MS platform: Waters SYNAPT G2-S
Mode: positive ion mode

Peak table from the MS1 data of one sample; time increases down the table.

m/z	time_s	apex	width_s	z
566.389	696	4.9e2	7	-
704.546	696	4.8e2	22	-
550.343	697	7.6e2	28	-
796.744	697	6.1e2	9	-
689.476	697	5.4e2	19	1
921.730	697	4.8e2	38	-
368.426	697	3.9e2	9	-
123.044	697	3.9e2	38	-
354.284	698	5.8e2	22	-
734.536	698	5.5e2	15	-
939.689	698	4.6e2	6	-
910.720	698	3.9e2	20	-
621.455	698	3.9e2	14	-
327.253	699	7.0e3	4	1
1035.746	699	4.4e3	4	1
1038.757	699	7.2e2	6	-
672.539	699	5.1e2	4	-
791.581	699	4.2e2	33	-
700.515	699	3.9e2	21	-
905.680	699	3.5e2	43	-
732.516	700	9.8e2	9	-
764.560	700	6.8e2	18	1
544.452	700	4.6e2	10	-
803.661	700	4.4e2	10	-
920.737	701	7.5e2	22	-
512.379	701	5.3e2	8	-
826.630	701	5.1e2	13	-
638.556	701	4.4e2	8	-
324.061	703	8.1e2	49	-
782.605	703	7.2e2	9	-
733.546	703	5.8e2	7	-
656.494	703	3.6e2	60	-
816.586	704	6.9e2	18	-
659.411	704	6.1e2	6	-
172.094	704	4.1e2	25	-
946.755	704	4.0e2	16	-
635.486	704	3.9e2	21	-
909.703	704	3.9e2	25	1
722.549	705	1.7e3	14	2
843.670	705	4.8e2	18	-
694.546	705	4.8e2	30	-
816.659	705	4.6e2	21	-
398.969	705	3.9e2	33	-
814.637	705	3.6e2	34	-
921.737	706	6.7e2	13	-
500.908	706	6.3e2	18	-
790.574	706	5.9e2	18	-
829.679	706	5.6e2	29	-
439.195	706	5.2e2	35	-
420.041	707	1.4e3	49	1
445.263	707	9.5e2	45	-
367.022	707	7.5e2	37	-
462.953	707	5.5e2	38	-
869.704	707	5.4e2	11	-
810.632	707	4.9e2	8	-
717.562	707	4.5e2	72	-
291.141	707	3.7e2	10	-
382.996	708	8.9e2	49	-
340.084	708	7.9e2	31	-
809.737	708	5.9e2	6	-
952.725	708	4.6e2	32	-
418.264	708	4.3e2	100	-
345.040	709	8.2e2	35	-
131.064	709	7.6e2	97	-
839.286	709	4.9e2	83	-
731.578	709	4.8e2	46	-
817.594	709	4.5e2	15	-
671.457	709	3.9e2	9	-
950.713	710	7.1e2	7	1
446.977	710	5.5e2	40	-
361.014	710	4.6e2	44	-
313.185	710	4.3e2	68	-
640.586	711	6.2e3	6	1
323.058	711	4.0e3	49	-
796.736	711	1.4e3	8	1
808.736	711	9.4e2	5	-
484.934	711	7.9e2	38	-
906.690	711	6.8e2	9	1
801.692	711	6.2e2	44	-
440.970	711	5.8e2	32	-
864.675	711	5.4e2	68	1
827.642	711	5.3e2	10	-
866.686	711	4.6e2	31	1
790.581	711	4.5e2	21	-
773.661	711	4.3e2	33	-
667.604	711	4.3e2	24	-
813.628	711	4.3e2	30	-
800.679	711	4.0e2	9	-
898.784	711	3.8e2	9	-
468.960	711	3.6e2	55	-
488.393	711	3.6e2	10	-
351.099	711	3.5e2	16	-
500.908	712	6.9e2	28	-
747.554	712	6.2e2	24	-
809.567	712	3.9e2	12	-
917.694	712	3.8e2	8	-
577.335	713	6.6e2	29	-
729.564	713	3.8e2	26	-
836.643	713	3.6e2	20	-
906.681	715	6.8e2	21	1
621.448	715	3.5e2	9	-
803.644	716	7.0e2	14	-
899.781	716	3.7e2	46	-
720.527	716	3.6e2	14	-
610.576	717	1.2e3	6	-
870.739	717	5.0e2	44	1
863.641	717	4.4e2	20	-
526.430	717	4.3e2	22	-
705.468	717	3.9e2	5	-
827.622	718	4.6e2	27	-
871.652	718	4.4e2	39	-
574.535	718	4.4e2	4	-
484.254	718	3.6e2	27	-
862.648	718	3.6e2	17	-
862.670	719	5.3e2	13	-
863.661	719	4.8e2	22	-
820.646	720	6.3e2	12	1
726.623	720	5.2e2	50	-
700.520	720	4.2e2	27	-
761.591	720	3.8e2	6	-
782.581	722	1.0e3	13	-
697.648	722	7.6e2	9	-
817.675	722	6.5e2	6	-
717.504	722	5.6e2	20	-
728.602	722	5.2e2	17	-
702.537	722	5.1e2	38	-
783.568	722	4.9e2	7	-
902.727	722	4.2e2	19	-
700.570	722	3.8e2	33	-
692.612	722	3.5e2	11	-
843.680	723	9.5e2	18	-
919.708	723	6.6e2	13	-
903.731	723	4.3e2	50	-
748.553	723	4.3e2	28	-
869.706	723	4.2e2	5	1
598.626	723	4.2e2	40	-
819.644	723	4.1e2	9	-
696.648	724	2.3e3	14	1
666.602	724	8.3e2	24	-
533.309	724	6.8e2	73	-
908.694	724	4.2e2	13	1
701.527	724	4.1e2	29	-
813.638	724	3.9e2	13	-
814.593	724	3.9e2	20	-
877.649	724	3.9e2	29	-
818.629	725	7.6e2	8	-
774.611	726	6.6e2	14	-
745.537	726	5.7e2	36	-
395.167	726	5.4e2	68	-
900.798	726	4.4e2	14	-
787.678	726	3.7e2	6	-
829.666	728	1.1e3	59	-
794.721	728	9.4e2	11	-
826.623	728	8.1e2	19	-
566.385	728	8.0e2	6	-
898.775	728	7.8e2	16	-
782.723	728	7.6e2	7	1
258.279	728	7.2e2	84	-
550.417	728	6.8e2	8	-
747.545	728	6.6e2	11	-
705.506	728	6.6e2	18	-
782.562	728	6.5e2	14	-
269.099	728	6.1e2	101	-
733.534	728	6.0e2	28	-
557.408	728	5.7e2	16	-
817.650	728	5.3e2	13	-
488.395	728	4.7e2	7	-
769.709	728	4.4e2	21	-
740.674	728	4.4e2	20	-
215.126	728	4.4e2	84	-
946.752	728	4.4e2	16	-
442.301	728	4.3e2	10	-
572.487	728	4.3e2	8	-
815.602	728	4.2e2	16	-
424.996	728	4.2e2	56	-
823.314	728	4.0e2	28	-
759.569	728	3.9e2	8	-
683.514	728	3.8e2	23	-
509.458	728	3.8e2	9	-
922.734	728	3.8e2	18	-
884.753	728	3.7e2	32	-
920.702	728	3.7e2	40	-
506.187	728	3.5e2	23	-
171.149	729	7.9e2	12	-
544.457	729	6.1e2	8	-
818.658	729	5.1e2	12	-
792.704	729	5.0e2	14	-
734.536	729	4.7e2	17	-
842.670	729	4.6e2	131	-
696.596	729	4.5e2	13	-
905.681	729	4.4e2	11	-
230.140	729	4.0e2	60	-
383.316	729	4.0e2	8	-
177.113	729	3.9e2	86	-
766.686	729	3.9e2	14	-
717.502	729	3.7e2	4	-
751.570	730	1.1e3	18	2
827.653	730	5.2e2	23	-
819.633	730	5.0e2	20	-
667.562	730	4.9e2	6	-
686.555	730	4.7e2	13	-
121.040	731	3.9e2	22	-
703.489	731	3.7e2	11	-
577.332	732	5.7e2	6	1
870.695	732	4.5e2	13	-
831.643	732	4.4e2	10	-
775.626	732	4.1e2	11	-
393.296	732	4.0e2	14	-
818.633	732	3.9e2	31	-
304.299	733	9.3e2	124	-
761.602	733	5.8e2	39	-
790.641	733	5.4e2	33	-
714.579	733	5.0e2	10	1
730.568	733	4.1e2	24	-
517.330	733	4.0e2	9	-
720.520	733	4.0e2	24	-
195.123	733	3.7e2	63	-
823.756	733	3.6e2	21	-
775.616	734	5.9e2	20	-
782.568	734	5.8e2	16	-
817.630	734	4.6e2	14	-
714.588	734	4.0e2	24	-
508.579	734	3.6e2	5	-
855.683	735	6.7e2	17	-
783.594	735	5.3e2	4	-
240.232	735	5.3e2	114	-
692.619	735	4.3e2	18	-
952.725	735	3.9e2	28	-
747.552	736	7.0e2	15	-
430.388	736	6.0e2	48	-
745.539	736	5.6e2	18	-
402.358	736	5.2e2	75	-
727.538	736	5.0e2	25	1
919.716	736	5.0e2	12	-
826.613	736	4.9e2	10	-
892.671	736	4.4e2	50	-
621.454	736	4.3e2	56	-
627.429	736	3.7e2	6	-
707.508	736	3.7e2	6	-
752.584	736	3.6e2	11	-
666.637	737	7.2e2	14	1
577.449	737	5.4e2	20	-
820.645	737	4.9e2	7	-
771.564	737	4.1e2	24	-
789.621	737	3.6e2	11	-
776.623	738	4.8e2	63	-
732.500	738	4.7e2	6	-
719.530	738	4.3e2	8	-
814.584	738	4.1e2	15	-
876.714	738	4.1e2	10	-
663.455	739	7.5e2	16	1
706.504	739	6.0e2	19	-
668.618	739	5.2e2	8	-
826.637	739	3.5e2	15	-
570.596	740	2.8e3	7	-
571.599	740	1.7e3	7	1
844.684	740	6.7e2	30	-
523.471	740	5.5e2	73	-
783.605	740	5.4e2	8	-
523.597	740	4.1e2	25	-
379.193	740	4.0e2	72	-
388.393	740	3.8e2	104	-
734.534	741	7.1e2	10	1
549.487	741	4.6e2	34	-
771.553	741	3.9e2	9	-
594.363	741	3.7e2	14	-
782.608	741	3.6e2	11	-
647.484	741	3.5e2	11	-
756.631	742	6.9e2	8	1
801.638	742	6.1e2	50	-
902.728	742	5.3e2	20	-
395.203	742	5.1e2	8	-
733.511	742	4.9e2	48	-
696.576	742	4.8e2	25	-
539.381	744	1.6e3	8	-
841.664	744	1.0e3	37	-
809.568	744	7.6e2	13	-
797.741	744	7.1e2	9	-
768.707	744	7.1e2	13	-
469.330	744	6.9e2	7	-
551.502	744	6.6e2	21	-
848.767	744	6.4e2	19	-
920.723	744	5.8e2	8	-
414.270	744	5.7e2	8	-
921.729	744	5.7e2	10	-
834.752	744	5.6e2	16	1
790.583	744	5.0e2	13	-
816.660	744	4.9e2	9	-
895.719	744	4.7e2	16	-
792.707	744	4.6e2	12	-
458.274	744	4.4e2	45	-
831.672	744	4.3e2	17	-
877.716	744	4.3e2	24	-
823.756	744	4.2e2	7	-
863.643	744	4.1e2	13	-
905.672	744	3.8e2	8	-
748.594	744	3.7e2	22	-
845.685	744	3.6e2	29	-
715.476	744	3.6e2	18	-
638.393	744	3.6e2	17	-
816.649	745	4.9e2	21	-
694.553	745	4.0e2	6	-
689.526	745	3.9e2	26	-
869.697	746	5.8e2	31	-
793.590	746	5.4e2	9	-
676.520	746	3.9e2	13	-
691.489	747	1.2e3	19	1
775.616	747	5.4e2	23	-
836.234	747	5.3e2	11	-
811.580	747	4.1e2	17	-
281.050	748	7.7e2	4	-
173.078	748	4.8e2	7	-
820.660	748	4.7e2	12	-
790.645	748	4.5e2	13	-
664.508	748	3.7e2	42	-
536.165	749	3.8e3	5	1
833.239	749	1.5e3	39	-
601.435	749	6.8e2	12	-
742.617	749	5.6e2	22	-
638.486	749	4.8e2	14	-
778.571	749	4.4e2	13	-
788.637	749	4.3e2	4	-
718.558	749	4.3e2	23	-
482.404	749	3.7e2	43	-
489.287	750	8.7e2	15	-
301.074	750	5.9e2	7	-
843.664	750	5.4e2	9	-
550.346	750	4.8e2	12	-
719.514	750	4.6e2	36	-
870.658	750	4.6e2	21	-
870.648	751	7.0e2	14	-
675.518	751	6.2e2	18	-
813.635	751	6.1e2	6	-
827.642	751	5.8e2	7	-
919.703	751	4.8e2	16	-
810.571	751	3.8e2	11	-
670.560	752	7.2e2	17	-
864.670	752	5.6e2	8	-
870.705	752	4.4e2	12	-
761.596	752	4.4e2	9	-
787.624	752	4.3e2	22	-
677.474	752	3.5e2	30	-
832.238	753	1.8e3	45	-
733.521	753	8.1e2	15	-
717.504	753	7.2e2	24	-
667.453	753	6.2e2	21	1
783.726	753	5.4e2	15	-
900.788	753	4.9e2	11	-
517.333	753	4.6e2	27	-
701.531	753	4.1e2	33	-
884.749	753	3.8e2	9	-
695.591	753	3.7e2	21	-
418.265	753	3.6e2	43	-
820.647	754	5.1e2	13	-
780.704	754	4.4e2	38	-
774.534	754	3.5e2	11	-
817.658	755	9.1e2	13	-
705.510	755	7.2e2	23	-
309.278	755	4.5e2	36	-
782.728	755	4.2e2	11	-
775.582	755	3.7e2	11	-
877.647	755	3.7e2	27	-
787.612	756	5.2e2	12	-
856.722	756	4.0e2	37	-
822.763	756	3.8e2	11	-
654.602	757	7.3e2	8	1
787.674	757	4.1e2	6	-
230.248	758	1.3e3	218	-
843.680	758	9.1e2	34	-
799.674	758	4.8e2	19	1
841.676	758	4.5e2	15	-
351.099	758	4.1e2	40	-
775.554	758	4.0e2	12	-
920.709	758	3.9e2	17	-
594.456	758	3.5e2	52	-
834.238	760	1.4e3	31	1
457.271	760	1.3e3	36	-
782.719	760	7.7e2	9	-
874.784	760	6.8e2	7	-
842.677	760	6.6e2	7	-
820.737	760	6.5e2	19	-
898.776	760	6.5e2	20	1
830.674	760	6.1e2	43	1
827.628	760	5.6e2	23	-
804.654	760	5.3e2	23	-
733.542	760	5.2e2	14	-
694.545	760	4.9e2	23	-
870.738	760	4.7e2	41	-
795.725	760	4.7e2	47	-
776.616	760	4.5e2	14	-
867.677	760	4.4e2	21	-
813.644	760	4.3e2	6	-
363.310	760	4.0e2	16	-
231.252	760	3.9e2	8	-
825.694	760	3.8e2	47	-
818.603	760	3.8e2	12	-
849.617	760	3.8e2	12	-
354.284	760	3.8e2	59	-
801.621	760	3.8e2	10	-
337.104	760	3.7e2	27	-
